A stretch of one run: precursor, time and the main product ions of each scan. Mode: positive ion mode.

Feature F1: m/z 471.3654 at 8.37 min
peaks = {471.3658: 100, 443.2020: 6, 433.2351: 6, 429.3789: 5, 414.2562: 6, 413.3529: 7, 387.2301: 5, 344.1496: 6, 339.2584: 5, 316.9470: 6, 315.2252: 5, 315.1334: 6, 313.2112: 7, 302.9649: 5, 276.9264: 6, 274.0524: 5, 258.8348: 6, 254.1028: 13, 251.1621: 5, 248.1466: 5, 243.0714: 5, 240.1174: 6, 239.0896: 5, 205.0430: 5, 200.9502: 11, 186.1094: 5, 184.9726: 6, 179.0934: 7, 173.0998: 9, 172.0963: 18, 165.0124: 5, 161.0173: 6, 145.0496: 5, 125.0382: 6, 112.0895: 8, 87.0415: 6}

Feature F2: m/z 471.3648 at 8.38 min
peaks = {471.3634: 100, 398.1895: 4, 385.1827: 5, 371.1729: 4, 360.2772: 3, 358.7393: 5, 353.1844: 5, 352.2025: 4, 350.2280: 4, 342.2380: 5, 337.2911: 3, 324.2360: 4, 305.9653: 4, 284.1248: 4, 254.0974: 7, 246.8392: 4, 235.0239: 3, 225.0957: 4, 221.9541: 3, 219.1729: 4, 212.0853: 3, 198.0020: 5, 195.8844: 3, 194.0760: 4, 179.1731: 4, 175.1064: 4, 173.1017: 5, 172.0980: 20, 171.9820: 5, 135.0083: 4, 133.9801: 4, 131.0850: 4, 129.0851: 3, 123.9468: 5, 117.0902: 5, 105.0719: 3}

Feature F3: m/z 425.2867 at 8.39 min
peaks = {425.2852: 100, 407.1452: 11, 400.3067: 8, 381.3103: 8, 364.8460: 11, 364.1780: 8, 345.1422: 8, 341.2017: 9, 340.1376: 9, 332.1519: 10, 331.2105: 9, 317.0630: 8, 313.2043: 14, 306.1218: 10, 301.2060: 8, 298.0470: 9, 294.1268: 11, 285.1344: 8, 284.2958: 9, 254.1007: 14, 236.9364: 8, 235.0704: 8, 234.9454: 11, 226.1678: 8, 213.0882: 9, 209.0965: 9, 196.8623: 8, 191.1142: 13, 185.0130: 13, 173.1049: 10, 172.0965: 16, 147.9998: 12, 140.1192: 11, 137.1302: 8, 136.9324: 9, 84.9618: 13}

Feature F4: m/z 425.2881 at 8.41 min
peaks = {425.2866: 100, 365.1953: 13, 349.9042: 13, 313.2033: 21, 313.1704: 13, 300.8092: 14, 295.2153: 13, 285.1879: 14, 284.1783: 14, 273.0098: 15, 254.0986: 13, 253.1126: 14, 250.0697: 18, 245.9902: 14, 240.0832: 15, 240.0124: 13, 217.0735: 16, 214.0468: 13, 202.2173: 14, 200.1111: 13, 197.0602: 14, 195.9511: 14, 185.0075: 14, 180.9871: 15, 174.1422: 13, 174.1080: 19, 173.9297: 13, 173.0960: 14, 172.0976: 26, 165.0786: 14, 142.9905: 14, 137.1394: 13, 135.0060: 15, 133.1001: 16, 120.9833: 16, 97.0982: 14}

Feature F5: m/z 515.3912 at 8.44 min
peaks = {515.3889: 100, 513.3764: 14, 512.3516: 7, 405.2136: 8, 398.0979: 7, 372.1575: 7, 367.1847: 7, 362.8511: 7, 329.2413: 7, 327.0015: 8, 298.1360: 8, 297.2408: 8, 290.1578: 7, 287.1080: 10, 284.2351: 7, 267.0804: 9, 262.9348: 7, 258.8152: 7, 252.8027: 7, 244.8596: 7, 240.0862: 12, 214.9580: 7, 209.0877: 9, 208.0941: 7, 193.9968: 8, 186.1096: 7, 185.0967: 7, 184.8856: 8, 172.0975: 8, 158.0811: 20, 151.1115: 8, 144.1028: 9, 140.9038: 7, 140.0532: 10, 101.0556: 8, 97.9915: 9}

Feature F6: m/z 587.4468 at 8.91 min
peaks = {587.4462: 100, 584.8681: 12, 517.0831: 12, 501.2575: 10, 484.7057: 11, 465.4419: 10, 460.2710: 9, 425.1379: 9, 410.0988: 11, 402.2301: 10, 372.1731: 9, 356.1646: 9, 355.2919: 10, 344.2452: 13, 339.2874: 10, 338.8701: 10, 325.0992: 9, 316.2316: 11, 301.2222: 25, 293.9393: 11, 290.1648: 11, 279.9582: 10, 279.0674: 11, 262.8770: 9, 254.9219: 10, 250.0667: 10, 244.8411: 14, 216.9243: 10, 216.0906: 9, 212.0852: 13, 200.8627: 11, 190.9246: 13, 184.8893: 10, 172.1008: 10, 135.0845: 10, 111.0793: 12}

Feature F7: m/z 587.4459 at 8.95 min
peaks = {587.4471: 100, 584.8673: 8, 544.2559: 7, 531.1733: 7, 501.3552: 7, 417.2512: 7, 415.9811: 10, 402.8561: 8, 389.3214: 7, 385.2253: 7, 377.3452: 8, 371.1534: 8, 369.0652: 8, 364.9103: 8, 357.1593: 10, 357.0917: 7, 334.9254: 7, 320.1784: 8, 284.7986: 7, 269.1214: 10, 268.1146: 9, 240.0863: 7, 235.1647: 7, 228.0551: 9, 227.1014: 9, 226.1108: 10, 220.0153: 11, 218.9197: 7, 205.0086: 9, 186.1042: 14, 184.8908: 8, 172.0946: 20, 169.0459: 9, 142.9002: 7, 133.0886: 7, 128.9518: 7}

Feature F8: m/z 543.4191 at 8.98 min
peaks = {543.4235: 100, 515.3262: 8, 487.0634: 8, 441.7882: 6, 409.8332: 7, 396.8498: 8, 395.4807: 9, 352.1639: 6, 331.2865: 7, 331.2069: 6, 326.2760: 7, 320.2142: 7, 319.1337: 6, 315.1920: 7, 314.1670: 9, 311.2623: 7, 308.9456: 7, 284.8260: 7, 265.8605: 7, 254.0984: 9, 249.1841: 7, 240.0880: 14, 218.8670: 6, 200.9585: 7, 198.8673: 9, 184.8850: 7, 177.0426: 8, 175.0117: 8, 172.0960: 8, 165.1043: 7, 159.0832: 7, 149.0950: 6, 149.0755: 9, 145.0615: 6, 140.0698: 7, 138.9052: 8}

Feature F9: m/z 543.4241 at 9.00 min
peaks = {543.4217: 100, 541.3524: 7, 540.3307: 6, 500.1679: 7, 487.3706: 6, 481.3853: 6, 479.1155: 6, 413.2087: 6, 412.0941: 9, 383.3032: 6, 352.1467: 6, 346.8025: 7, 322.8629: 6, 313.2058: 6, 293.0675: 6, 286.8726: 7, 285.8277: 6, 278.9845: 6, 278.9148: 6, 268.1197: 7, 260.0483: 7, 237.0650: 8, 231.1459: 8, 221.0134: 6, 200.8717: 7, 192.9545: 6, 186.1207: 7, 184.8926: 15, 177.1088: 6, 176.0363: 6, 172.0934: 13, 151.0139: 7, 146.9183: 7, 135.0523: 6, 135.0052: 5, 109.1040: 6}

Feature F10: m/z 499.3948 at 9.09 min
peaks = {499.3935: 100, 497.3640: 11, 443.1849: 7, 440.2894: 7, 388.1810: 8, 385.2685: 8, 384.2118: 8, 362.1323: 9, 361.0133: 9, 309.1833: 7, 308.1529: 7, 290.1107: 10, 275.1130: 12, 268.1168: 19, 267.1164: 8, 266.1296: 7, 255.1044: 11, 254.9641: 10, 252.1017: 9, 219.1847: 9, 206.0918: 7, 196.9989: 8, 195.1339: 9, 193.1174: 8, 191.1102: 8, 186.1143: 17, 184.8901: 9, 183.0658: 11, 173.0969: 8, 172.0973: 37, 145.0160: 7, 139.1068: 9, 118.9952: 9, 107.8843: 9, 106.0646: 9, 87.0496: 9}

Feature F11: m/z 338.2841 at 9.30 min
peaks = {338.2852: 100, 322.2240: 11, 302.0936: 12, 290.2531: 12, 279.1466: 11, 279.0942: 10, 275.8292: 10, 267.1999: 13, 266.1878: 10, 251.1180: 11, 241.1289: 14, 231.8750: 11, 224.0740: 10, 223.1138: 10, 218.1325: 9, 214.0790: 9, 184.9942: 9, 184.8880: 19, 179.1759: 9, 174.0506: 10, 173.1312: 10, 172.0969: 18, 151.8629: 12, 148.0918: 16, 143.0573: 12, 138.0911: 10, 136.0893: 13, 135.1009: 9, 134.0977: 20, 126.1321: 9, 125.0982: 14, 124.0886: 10, 119.0690: 13, 116.9698: 9, 107.0867: 14, 91.0540: 14}

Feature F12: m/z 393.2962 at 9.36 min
peaks = {393.2913: 6, 377.3611: 5, 350.3761: 6, 331.2649: 5, 279.1240: 5, 278.0854: 6, 265.1544: 5, 254.1576: 5, 254.1006: 7, 226.0871: 5, 209.0994: 6, 208.2006: 6, 207.0719: 5, 201.0206: 5, 200.2012: 5, 199.1113: 5, 199.0215: 10, 189.0067: 8, 188.0840: 5, 187.0180: 6, 173.0971: 5, 172.0957: 9, 171.9925: 5, 162.1139: 6, 158.9904: 5, 154.9654: 5, 151.0297: 4, 150.1041: 6, 150.0275: 13, 149.9847: 6, 149.0240: 100, 148.1135: 6, 140.0070: 6, 138.1378: 4, 121.0293: 10, 87.0414: 9}

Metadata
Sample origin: Homo sapiens
Acquired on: maXis (Bruker Daltonics maXis series)
Study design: Human stool samples were profiled to compare high and low biomass swab and extraction approaches by LC-MS/MS. Runs include a dilution series of a stool sample and plate-based swab extractions.
Preparation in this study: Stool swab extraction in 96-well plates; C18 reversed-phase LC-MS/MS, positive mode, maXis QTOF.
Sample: material: human stool; dose: dilution factor 1000
Project: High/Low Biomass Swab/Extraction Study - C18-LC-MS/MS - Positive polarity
